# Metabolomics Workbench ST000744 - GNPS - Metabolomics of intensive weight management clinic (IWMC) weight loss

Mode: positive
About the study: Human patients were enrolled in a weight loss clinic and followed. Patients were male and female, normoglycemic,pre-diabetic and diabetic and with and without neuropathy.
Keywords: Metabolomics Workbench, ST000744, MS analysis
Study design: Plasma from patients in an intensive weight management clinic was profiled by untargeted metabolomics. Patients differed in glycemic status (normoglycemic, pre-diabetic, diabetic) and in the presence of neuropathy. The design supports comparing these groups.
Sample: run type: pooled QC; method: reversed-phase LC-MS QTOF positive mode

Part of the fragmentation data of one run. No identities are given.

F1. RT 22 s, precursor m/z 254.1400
80.9487 <3>
92.0506 <6>
96.9242 <6>
112.8957 <80>
114.8927 <100>
156.0100 <8>
156.0384 <5>
163.0701 <5>
219.1070 <6>
254.1378 <18>

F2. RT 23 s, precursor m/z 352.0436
112.8952 <77>
114.8934 <62>
136.9404 <7>
156.0428 <35>
186.9941 <7>
254.8545 <19>
268.8284 <13>
269.8333 <13>
270.0028 <21>
270.8291 <100>

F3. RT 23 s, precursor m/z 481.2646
136.9397 <100>
202.9678 <7>
218.9429 <79>
234.9167 <22>
284.9713 <9>
300.9464 <74>
308.8490 <3>
316.9203 <85>
382.9471 <20>
398.9249 <14>

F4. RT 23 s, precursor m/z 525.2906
112.8952 <100>
114.8919 <95>
136.9398 <57>
218.9398 <35>
268.8279 <45>
270.8272 <48>
278.8979 <72>
292.8732 <89>
426.7589 <55>
442.9093 <58>

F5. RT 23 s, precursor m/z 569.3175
112.8962 <25>
114.8936 <21>
136.9405 <18>
292.8754 <23>
294.8809 <19>
307.0129 <100>
316.9199 <18>
471.0226 <44>
471.1607 <17>
486.9926 <18>

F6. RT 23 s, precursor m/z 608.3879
112.8946 <67>
114.8910 <52>
136.9391 <55>
166.9478 <56>
270.8296 <62>
292.8765 <88>
294.8700 <84>
510.5974 <53>
510.7624 <100>
510.9361 <67>

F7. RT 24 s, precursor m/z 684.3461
112.8963 <17>
136.9400 <14>
234.9158 <22>
292.8757 <65>
308.8502 <42>
316.9189 <21>
332.8948 <20>
390.8540 <15>
488.8293 <96>
586.8099 <100>

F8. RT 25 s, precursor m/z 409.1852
112.8956 <5>
114.8930 <10>
136.9392 <4>
210.8710 <1>
212.8689 <6>
212.9709 <3>
234.9167 <2>
308.8484 <4>
310.8468 <27>
409.1841 <100>

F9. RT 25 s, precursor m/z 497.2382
136.9395 <52>
218.9424 <39>
234.9158 <28>
300.9443 <19>
316.9191 <58>
317.9235 <2>
332.8916 <13>
398.9206 <22>
414.8987 <5>
497.2344 <100>

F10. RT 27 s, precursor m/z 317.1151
136.9402 <100>
218.9436 <51>
234.9181 <22>
317.1160 <56>

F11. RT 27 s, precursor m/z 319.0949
94.9300 <3>
136.9405 <18>
138.9385 <30>
218.9440 <6>
220.9430 <15>
221.0329 <3>
233.0372 <3>
236.9159 <9>
274.9111 <5>
319.0983 <100>

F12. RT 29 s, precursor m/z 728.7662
292.8755 <11>
294.8682 <17>
425.1372 <100>
451.1357 <12>
453.1714 <13>
488.8442 <12>
532.8536 <9>
548.7681 <11>
668.7526 <13>
728.7714 <46>

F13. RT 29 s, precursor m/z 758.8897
184.0739 <50>
300.9391 <45>
316.9192 <62>
425.1281 <100>
425.1465 <92>
453.1611 <47>
480.9235 <55>
496.8962 <57>
562.9983 <52>
660.9774 <69>

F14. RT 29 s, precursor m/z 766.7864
112.8930 <17>
292.8771 <21>
381.1241 <15>
381.1554 <15>
381.1773 <17>
425.1409 <100>
472.8657 <37>
586.7877 <29>
668.7990 <15>
766.7975 <58>

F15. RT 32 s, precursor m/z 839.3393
425.1355 <52>
453.1661 <100>
839.3370 <14>

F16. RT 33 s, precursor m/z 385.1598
136.9395 <7>
138.9365 <7>
281.9530 <5>
294.9780 <10>
302.9437 <5>
303.1004 <12>
303.1265 <5>
340.9695 <5>
347.0271 <6>
385.1601 <100>

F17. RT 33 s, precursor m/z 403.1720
119.0494 <80>
129.0542 <13>
249.1146 <13>
265.1074 <30>
267.1252 <10>
283.1136 <68>
343.0591 <12>
385.1627 <15>
387.1817 <34>
403.1730 <100>

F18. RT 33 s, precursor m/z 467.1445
339.2674 <5>
393.0891 <7>
394.0898 <12>
406.9517 <4>
409.1659 <9>
414.3015 <39>
432.3172 <11>
450.1510 <17>
450.3161 <27>
467.1465 <100>

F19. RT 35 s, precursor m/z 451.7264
121.1017 <10>
161.1347 <12>
354.0808 <20>
354.1016 <13>
415.3299 <10>
416.3059 <78>
416.3303 <34>
417.3084 <19>
433.3187 <30>
434.3330 <100>

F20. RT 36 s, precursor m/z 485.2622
71.0612 <30>
365.0896 <2>
425.1353 <4>
425.1591 <3>
432.3285 <3>
449.3401 <3>
450.3409 <3>
450.3793 <3>
467.3300 <2>
485.2644 <100>

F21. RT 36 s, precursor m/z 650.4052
119.0855 <2>
135.0780 <1>
219.1727 <45>
295.1070 <1>
415.2139 <9>
438.2069 <1>
453.1682 <2>
454.1682 <11>
455.1634 <1>
650.4024 <100>

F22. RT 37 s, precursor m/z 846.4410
119.0852 <14>
135.0799 <5>
281.1375 <12>
295.1174 <3>
397.2008 <4>
415.2104 <100>
432.2372 <57>
846.4418 <23>

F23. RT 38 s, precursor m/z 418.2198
107.0909 <2>
119.0851 <38>
120.0888 <34>
121.0919 <12>
122.0967 <2>
135.0822 <4>
136.0827 <3>
137.0887 <2>
401.1970 <5>
418.2178 <100>

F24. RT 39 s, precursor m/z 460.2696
107.0841 <1>
119.0859 <20>
129.0551 <1>
133.0655 <1>
135.0789 <4>
281.1379 <1>
415.2086 <22>
425.3222 <1>
443.2071 <28>
460.2679 <100>

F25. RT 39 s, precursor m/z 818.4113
119.0856 <8>
135.0811 <3>
281.1392 <4>
387.1854 <24>
404.2072 <10>
415.2118 <100>
432.2384 <58>
818.4089 <44>

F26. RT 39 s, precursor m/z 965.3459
453.1656 <100>
491.1266 <4>
551.1400 <23>
867.3736 <15>
905.3159 <3>
905.3563 <4>
965.3548 <20>

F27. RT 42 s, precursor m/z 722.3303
415.2123 <3>
437.1931 <100>
438.1949 <4>
453.1685 <10>
454.1717 <11>
722.3328 <27>

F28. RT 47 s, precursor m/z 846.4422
119.0856 <9>
135.0801 <3>
281.1383 <7>
415.2105 <100>
432.2370 <32>
846.4395 <17>

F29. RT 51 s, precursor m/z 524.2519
331.1308 <11>
377.0884 <4>
387.1924 <6>
395.1027 <17>
433.1522 <7>
451.1636 <100>
489.3529 <2>
507.2313 <7>

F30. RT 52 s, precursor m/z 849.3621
415.2112 <3>
416.2171 <5>
417.2179 <5>
418.2205 <2>
433.2455 <2>
435.1586 <100>
437.1938 <21>
453.1667 <20>
849.3702 <34>
